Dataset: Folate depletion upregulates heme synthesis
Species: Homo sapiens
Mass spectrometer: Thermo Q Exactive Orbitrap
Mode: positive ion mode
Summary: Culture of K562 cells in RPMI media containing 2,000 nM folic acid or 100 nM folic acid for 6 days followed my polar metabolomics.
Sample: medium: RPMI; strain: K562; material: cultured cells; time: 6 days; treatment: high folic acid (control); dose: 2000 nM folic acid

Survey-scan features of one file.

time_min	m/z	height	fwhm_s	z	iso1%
19.76	378.786	2.2e5	17	-	-
19.76	454.698	1.8e5	17	-	-
19.76	438.724	1.7e5	17	-	-
19.76	277.095	1.6e5	48	-	-
19.76	574.638	1.5e5	26	-	-
19.76	119.086	1.3e5	42	-	-
19.76	598.683	1.2e5	22	-	-
19.76	554.655	1.2e5	17	-	-
19.76	640.699	1.1e5	17	-	-
19.76	714.612	1.0e5	20	-	-
19.79	370.754	1.1e6	17	-	-
19.79	414.744	6.2e5	15	-	-
19.79	372.752	4.6e5	17	-	-
19.79	243.981	4.0e5	44	-	-
19.79	452.700	3.5e5	17	-	-
19.79	514.701	3.2e5	17	-	-
19.79	576.701	2.7e5	17	-	-
19.79	416.742	2.3e5	17	-	-
19.79	552.658	1.9e5	17	-	-
19.79	638.701	1.8e5	15	-	-
19.79	614.656	1.8e5	17	-	-
19.79	516.699	1.8e5	17	-	-
19.79	676.656	1.7e5	17	-	-
19.79	318.784	1.6e5	20	-	-
19.79	590.612	1.4e5	20	-	-
19.79	578.699	1.3e5	20	-	-
19.79	338.832	1.3e5	17	-	-
19.79	478.743	1.3e5	15	-	-
19.79	508.667	1.2e5	22	-	-
19.79	254.865	1.2e5	22	-	-
19.79	723.239	1.2e5	31	-	-
19.79	332.789	1.1e5	26	-	-
19.79	343.646	1.1e5	35	-	-
19.79	678.655	1.1e5	13	-	-
19.79	232.041	1.0e5	44	-	-
19.79	776.613	1.0e5	13	-	-
19.83	250.844	2.2e5	26	-	-
19.83	198.899	1.1e5	24	-	-
19.87	176.885	1.5e5	20	-	-
19.87	172.920	1.0e5	28	-	-
19.90	250.051	1.6e6	55	-	-
20.01	198.923	1.6e5	44	-	-
20.01	252.049	1.4e5	52	-	-
20.19	404.778	1.1e5	13	-	-
20.23	322.832	1.6e5	15	-	-
20.27	128.954	2.3e5	9	-	-
20.30	74.097	7.7e5	18	1	6
20.30	234.870	1.2e5	28	-	-
20.30	306.858	1.0e5	22	-	-
20.34	266.866	2.0e5	26	-	-
20.34	300.841	1.1e5	22	-	-
20.41	250.892	1.7e5	33	-	-
20.60	147.077	1.6e5	9	-	-
20.60	119.086	1.4e5	26	-	-
